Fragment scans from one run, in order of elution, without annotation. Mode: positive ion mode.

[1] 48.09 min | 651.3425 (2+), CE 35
231.1542   13; 300.1670   7; 435.2794   8; 463.1911   33; 595.3513   57; 689.3491   4; 707.4252   71; 742.5475   6; 839.4392   100; 1002.5715   15; 1071.5311   95

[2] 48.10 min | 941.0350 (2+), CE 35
421.2293   8; 441.3123   7; 730.5248   18; 731.4971   25; 732.2230   13; 787.5006   7; 788.4677   6; 796.1877   15; 812.4943   6; 817.9822   11; 826.3730   45; 826.9737   51; 827.6523   10; 869.2704   11; 874.3616   9; 875.1964   6; 883.0182   64; 883.7443   100; 898.6564   8; 899.6873   10; 924.0703   8; 984.4797   9; 1094.8147   8; 1095.7648   13; 1139.7039   6; 1140.7656   13; 1151.7054   18; 1152.7899   35; 1153.7566   21; 1265.8933   12; 1266.9222   8; 1440.9775   11; 1441.8568   31; 1442.8630   21; 1461.9279   16; 1462.9648   17

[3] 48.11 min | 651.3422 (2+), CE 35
231.0984   13; 300.0758   10; 435.2065   5; 463.1932   27; 560.2900   5; 594.7693   6; 595.4768   58; 707.4213   73; 839.4470   100; 1002.5495   20; 1071.5305   92

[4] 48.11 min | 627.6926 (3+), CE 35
551.2327   9; 579.4852   5; 588.8832   100; 721.1217   10; 826.2763   96; 827.1263   5; 882.7461   86; 883.6125   11

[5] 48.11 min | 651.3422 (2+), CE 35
231.1576   15; 300.1076   9; 435.1844   8; 463.1835   40; 560.3357   6; 595.3759   66; 596.5093   6; 707.3792   77; 708.3600   13; 742.4236   5; 839.4346   100; 840.4208   20; 1002.6044   17; 1071.5640   98; 1072.5798   24

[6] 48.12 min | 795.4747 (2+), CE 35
441.3853   23; 478.2916   12; 566.4739   16; 576.6390   6; 614.9698   29; 632.9566   8; 657.4587   7; 668.4037   6; 671.4315   34; 672.0550   18; 674.2665   14; 680.7128   30; 682.7365   6; 728.0516   44; 737.0701   59; 737.8073   21; 742.3336   12; 743.2896   7; 777.6667   7; 830.6033   19; 831.5395   10; 848.5712   6; 864.6630   6; 887.6691   6; 898.6907   16; 1094.7413   25; 1095.5466   7; 1131.7136   100; 1132.7126   54; 1149.2546   6; 1149.8828   10; 1150.9370   11; 1151.8115   19; 1152.8910   12; 1341.8320   62; 1342.8358   40

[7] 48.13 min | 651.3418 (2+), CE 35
231.0851   11; 300.0841   10; 418.2958   5; 435.1262   7; 463.2693   34; 560.3289   6; 595.4341   58; 707.3127   75; 742.4479   6; 839.4299   100; 1002.5698   13; 1071.5162   98

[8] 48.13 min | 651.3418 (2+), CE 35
231.0342   17; 300.1711   7; 435.1842   9; 463.1188   41; 560.3886   6; 595.3361   69; 596.4904   7; 689.4740   4; 707.3708   87; 708.4911   22; 742.4061   8; 839.4480   100; 840.5260   36; 1002.5632   14; 1003.5854   5; 1071.5532   91; 1072.6106   34

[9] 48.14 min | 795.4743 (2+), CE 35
324.2572   6; 421.0126   7; 441.4015   19; 478.3245   10; 496.3857   5; 566.4755   15; 574.4691   7; 576.4109   5; 614.9051   17; 625.4903   7; 632.9970   8; 657.3770   7; 671.3544   46; 674.3588   8; 680.2304   15; 713.9393   6; 719.5027   5; 727.8723   33; 736.9797   64; 742.4571   15; 777.6679   5; 781.6151   5; 830.5703   28; 848.7149   7; 898.6562   15; 977.7490   6; 1094.7705   24; 1095.7585   5; 1131.6699   100; 1132.5947   7; 1149.7478   20; 1151.7290   28; 1341.8333   74; 1342.9290   4

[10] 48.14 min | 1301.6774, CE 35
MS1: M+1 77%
595.3073   87; 609.4822   11; 707.4411   4; 742.5166   4; 772.4644   6; 827.3607   4; 838.9225   7; 839.5532   78; 861.5543   5; 1002.5032   49; 1043.4836   5; 1053.4570   9; 1071.6389   100; 1101.5735   12; 1168.6243   8; 1283.7205   8

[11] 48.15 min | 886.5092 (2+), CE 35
436.9167   12; 441.2762   10; 549.4210   7; 550.3545   7; 607.3393   7; 643.2471   8; 699.6987   21; 742.4764   12; 756.5609   9; 758.2350   91; 762.7133   43; 771.7900   33; 818.9885   19; 819.6319   51; 820.5400   8; 828.2299   100; 869.3597   12; 877.8127   64; 952.6450   18; 1013.6276   12; 1088.6555   7; 1148.6555   18; 1149.6411   9; 1205.7515   51; 1206.7560   20; 1314.0205   8; 1314.7170   27; 1315.8319   15; 1319.0168   19; 1319.9589   6; 1331.6738   15; 1332.9016   8; 1514.9584   16; 1516.0450   10; 1524.8693   17; 1525.9205   13

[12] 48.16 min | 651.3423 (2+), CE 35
231.1284   15; 300.1229   6; 435.2010   8; 463.2227   35; 560.4305   5; 595.3134   71; 596.3846   8; 707.3450   67; 708.2379   17; 742.5605   6; 839.4493   100; 840.4684   22; 1002.4846   13; 1003.6459   5; 1071.5527   77; 1072.7135   24

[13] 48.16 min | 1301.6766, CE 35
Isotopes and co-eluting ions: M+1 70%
365.2018   6; 595.2762   81; 609.4540   10; 827.5901   5; 839.4995   87; 1002.6262   45; 1053.5728   11; 1071.5789   100; 1101.7424   7; 1168.7134   7; 1283.7449   10

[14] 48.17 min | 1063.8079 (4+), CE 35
1256.1449   10; 1305.0200   100; 1337.4861   4; 1978.3492   4

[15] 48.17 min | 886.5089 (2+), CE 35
437.0337   10; 441.2680   9; 550.3764   7; 567.4447   6; 642.8115   7; 660.1113   6; 699.5178   13; 710.6072   6; 742.4650   13; 748.8113   11; 756.6427   7; 758.0365   100; 762.6758   57; 771.4846   39; 814.0846   8; 819.1280   61; 820.6943   6; 827.9691   89; 828.8185   9; 868.7429   15; 877.5428   41; 935.5805   7; 952.7439   20; 975.6293   6; 1013.6865   12; 1074.7219   7; 1088.9114   9; 1148.7913   19; 1205.7432   59; 1206.8381   7; 1314.1521   22; 1314.8160   48; 1318.9103   21; 1331.7672   22; 1514.9000   24; 1524.8737   22

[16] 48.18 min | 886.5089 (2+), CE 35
441.3707   10; 550.2990   14; 624.3791   6; 643.0426   8; 660.2252   8; 699.8389   20; 742.3925   12; 749.0048   11; 756.5828   15; 758.1974   73; 762.8233   32; 771.6723   32; 819.3364   50; 820.3555   7; 828.2092   100; 868.9019   9; 877.6286   43; 878.2654   19; 952.6147   14; 953.6445   6; 1013.5659   13; 1030.7385   7; 1148.7234   17; 1149.8164   10; 1205.7396   45; 1206.7671   23; 1314.2242   27; 1315.0142   32; 1315.8040   12; 1318.9188   10; 1331.8203   14; 1332.8063   8; 1515.0328   11; 1515.9738   11; 1524.8842   14; 1526.0033   11

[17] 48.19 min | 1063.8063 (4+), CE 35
1202.7825   5; 1304.7592   80; 1337.1718   14; 1719.7001   8; 1773.9515   13; 1814.9537   8; 1836.7410   14; 1846.2444   11; 1861.1132   10; 1883.3259   6; 1889.2816   6; 1892.3020   49; 1910.7528   15; 1925.2628   17; 1926.2665   17; 1927.4105   6; 1932.5045   23; 1933.9120   15; 1935.5325   10; 1938.3995   7; 1952.3778   100; 1955.4327   70; 1959.2902   29; 1964.7098   12; 1965.6539   6; 1966.6608   100; 1971.8367   28; 1976.0988   10; 1977.2732   11; 1984.7717   15; 1985.6272   10; 1987.4725   12; 1988.6179   23; 1993.6614   16; 1995.7916   30; 1998.0668   7

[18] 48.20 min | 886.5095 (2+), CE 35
437.2228   8; 441.3192   7; 550.2978   7; 607.3149   7; 625.5387   8; 660.0444   8; 699.7255   19; 742.4390   13; 756.4778   9; 758.2488   71; 762.8360   41; 763.6459   8; 771.4736   30; 772.1832   17; 819.3149   59; 820.3054   10; 828.2982   100; 843.5534   9; 869.0551   22; 877.7089   49; 952.7092   17; 975.6040   7; 1013.5972   8; 1088.6113   7; 1148.6675   24; 1149.7758   9; 1205.7910   43; 1206.6995   20; 1314.7397   36; 1315.7618   21; 1318.7430   9; 1319.9078   7; 1331.5931   15; 1514.9659   11; 1515.9836   11; 1524.8198   14

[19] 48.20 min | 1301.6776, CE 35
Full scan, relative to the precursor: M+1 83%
595.3249   65; 609.4219   12; 839.4666   67; 861.5081   4; 1002.4437   45; 1043.5293   4; 1053.5969   6; 1071.5674   100; 1101.4813   11; 1283.7247   6

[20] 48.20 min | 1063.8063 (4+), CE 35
1256.2007   10; 1305.2516   100; 1994.5065   4; 1996.4567   8

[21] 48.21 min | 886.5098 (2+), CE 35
441.2546   10; 550.3492   8; 567.3954   7; 624.3373   6; 625.5018   7; 642.9460   13; 699.4537   18; 710.6270   9; 742.7021   9; 748.8494   7; 756.4849   17; 757.9438   60; 758.7750   8; 762.8256   35; 771.4946   36; 802.6262   7; 819.2592   80; 820.6078   7; 828.0748   100; 868.5594   12; 877.6044   40; 952.6384   19; 1012.9067   9; 1013.6218   11; 1030.6755   12; 1088.6437   7; 1148.7773   36; 1205.8204   75; 1206.8042   7; 1313.6530   7; 1314.7134   47; 1318.7921   18; 1331.7848   18; 1514.9280   21; 1524.9636   24; 1729.8043   7

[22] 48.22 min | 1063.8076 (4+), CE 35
1041.4436   11; 1145.4172   5; 1249.6204   4; 1255.7378   9; 1298.9301   6; 1304.6809   100; 1337.2679   4; 1814.0826   18; 1865.3199   11; 1902.0084   7; 1914.4695   5; 1922.8846   4; 1929.8038   9; 1932.2877   10; 1934.1754   12; 1954.6702   43; 1956.7360   18; 1958.3549   18; 1962.0721   6; 1964.0409   36; 1971.6102   22; 1976.5406   22; 1977.8954   9; 1979.0040   7; 1981.3475   13; 1982.7175   83; 1988.3292   11; 1991.8282   74; 1994.1766   7; 1995.9622   4; 1998.4376   4

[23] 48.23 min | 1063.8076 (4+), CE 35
1256.3655   9; 1299.2985   5; 1305.2400   100; 1337.5675   5; 1918.2966   5; 1948.4421   6; 1962.8191   7; 1990.1785   4

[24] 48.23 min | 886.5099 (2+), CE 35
409.0148   6; 437.2293   13; 441.3099   11; 549.6793   7; 607.4021   8; 624.4903   9; 642.8929   10; 660.0165   13; 699.5192   11; 710.6432   12; 742.4019   14; 756.5180   15; 758.0471   100; 762.6341   34; 771.5137   28; 814.1219   8; 819.0962   42; 819.7516   9; 827.9936   93; 828.6730   13; 868.6459   11; 877.4772   36; 912.6860   12; 952.7192   18; 1013.6132   9; 1088.5980   11; 1148.7417   28; 1205.6589   45; 1206.7317   7; 1313.9497   18; 1314.7953   33; 1318.9510   16; 1331.7682   29; 1514.9333   22; 1524.9994   26; 1525.9138   8

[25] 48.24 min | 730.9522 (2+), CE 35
559.3068   6; 560.0941   6; 574.6207   7; 602.0645   6; 616.1407   53; 616.9595   5; 632.9620   5; 658.4431   6; 672.6396   100; 673.5555   9; 719.5409   7; 1020.6254   19; 1021.7524   11; 1034.7570   4; 1094.6821   11; 1095.7709   4; 1151.7578   8; 1230.6493   4; 1264.8131   7; 1265.7863   5

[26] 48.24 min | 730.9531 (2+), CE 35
441.2580   5; 518.1166   5; 559.4143   6; 602.0049   6; 616.1125   57; 633.1205   5; 658.6983   11; 672.6392   100; 719.5497   6; 1020.7065   28; 1021.8608   7; 1034.7726   6; 1094.8220   10; 1151.9423   7; 1230.8888   5; 1264.9099   7

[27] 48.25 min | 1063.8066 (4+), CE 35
1304.6782   4; 1742.0209   6; 1802.4299   5; 1836.1418   6; 1866.2399   5; 1882.9901   5; 1895.3011   5; 1908.1931   9; 1938.8376   4; 1945.1869   16; 1947.3885   5; 1953.7316   20; 1957.4583   16; 1967.4200   6; 1969.4301   14; 1972.6790   4; 1973.5286   36; 1975.8031   35; 1979.8635   5; 1983.8815   11; 1985.3522   5; 1986.6736   100; 1987.9397   25; 1990.0066   7; 1993.4037   45; 1995.4094   28; 1997.2184   6; 1999.4366   5

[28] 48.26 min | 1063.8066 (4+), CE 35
1256.2229   9; 1305.2573   100

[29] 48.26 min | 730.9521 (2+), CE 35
517.9527   5; 559.6221   13; 574.3881   7; 601.8347   7; 616.0554   79; 633.0427   16; 658.6945   14; 672.6091   100; 719.6501   8; 898.7856   4; 1020.6929   32; 1021.6877   7; 1034.7661   8; 1094.7742   11; 1095.7891   6; 1151.7645   10; 1152.8137   4; 1230.8673   7; 1264.8627   9

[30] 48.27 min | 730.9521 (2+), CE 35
441.3482   7; 559.7443   11; 574.6517   5; 602.2100   7; 615.9571   41; 616.5916   26; 633.2067   13; 658.6592   7; 672.7106   100; 673.5580   7; 719.6475   5; 1020.7017   24; 1021.6658   13; 1034.6826   5; 1094.7527   8; 1095.7976   5; 1151.8020   10; 1152.9456   5; 1230.9105   5; 1264.9149   5; 1265.9982   4

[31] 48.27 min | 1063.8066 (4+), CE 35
1256.4332   8; 1305.4467   100; 1977.5613   4

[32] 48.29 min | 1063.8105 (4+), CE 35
1255.7572   10; 1298.9469   5; 1304.8427   100; 1943.6549   7; 1952.9364   4; 1959.2052   4; 1962.4066   7; 1976.7400   36; 1985.1974   5; 1991.1516   11; 1994.0750   15; 1995.6910   5; 1996.9786   14

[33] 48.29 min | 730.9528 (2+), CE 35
441.3216   7; 517.7678   6; 559.5751   13; 574.5403   7; 602.1388   12; 616.0836   79; 633.1315   14; 658.7685   15; 672.6193   100; 719.7138   9; 977.8135   4; 1020.6897   38; 1021.8350   11; 1034.7598   7; 1094.8398   10; 1095.8667   6; 1151.8663   13; 1152.9355   6; 1230.8594   10; 1264.8394   9; 1266.0314   4

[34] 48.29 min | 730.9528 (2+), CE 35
441.3544   6; 559.6308   11; 563.3619   4; 574.9934   5; 602.0799   7; 616.1050   66; 633.0552   8; 658.7306   11; 672.7095   100; 673.5997   10; 719.6536   8; 722.1772   4; 1020.6528   26; 1021.7651   18; 1034.6311   4; 1094.7239   10; 1151.8925   7; 1152.8196   7; 1230.7714   7; 1264.7916   7; 1265.8407   4

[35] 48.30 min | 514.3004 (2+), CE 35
359.0895   6; 399.2060   7; 434.8279   6; 439.9722   7; 448.6968   100; 483.3421   9; 496.9330   4; 545.4051   12; 669.4352   11; 797.4796   46; 879.3769   5; 896.4223   40

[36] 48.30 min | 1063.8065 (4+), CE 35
1256.3696   10; 1305.4707   100; 1979.4967   4; 1996.3416   5

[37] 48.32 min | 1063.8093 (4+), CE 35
1212.2319   4; 1255.8735   7; 1304.9047   100; 1917.3943   17; 1958.3832   9; 1963.0203   31; 1967.9327   13; 1972.7343   10; 1973.4818   5; 1986.8719   11; 1991.6603   9; 1993.1886   6; 1999.9430   20

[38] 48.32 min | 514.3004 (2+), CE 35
231.0517   6; 359.2853   6; 399.2366   9; 434.8105   6; 439.9521   4; 448.6813   100; 483.3397   12; 496.5240   7; 545.3821   15; 669.3936   13; 673.4477   5; 797.4732   45; 896.4709   54

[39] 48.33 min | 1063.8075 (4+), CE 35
1256.4246   8; 1305.5120   100

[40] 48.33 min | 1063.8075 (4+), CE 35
957.1702   6; 1126.4746   8; 1204.2629   5; 1212.0358   6; 1829.6379   5; 1832.0363   4; 1855.9100   10; 1890.6335   30; 1892.7849   9; 1897.2899   8; 1899.1663   5; 1906.3049   7; 1910.2986   5; 1914.3484   26; 1920.2125   7; 1934.6609   4; 1941.3855   14; 1944.4236   7; 1951.1229   39; 1956.8427   9; 1963.8131   6; 1964.5477   20; 1971.8395   25; 1975.6268   6; 1976.6838   10; 1978.9744   32; 1979.6952   4; 1982.2469   22; 1985.7205   33; 1991.2860   18; 1993.3103   31; 1994.1389   8; 1995.0570   56; 1996.6525   9; 1998.2493   100; 1999.6071   6

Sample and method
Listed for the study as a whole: food metagenome, blank sample
Instrument: LTQ-FT (Thermo Fisher Scientific)
Sample: organism: food metagenome; food: Lactic acid bacteria beverages
Data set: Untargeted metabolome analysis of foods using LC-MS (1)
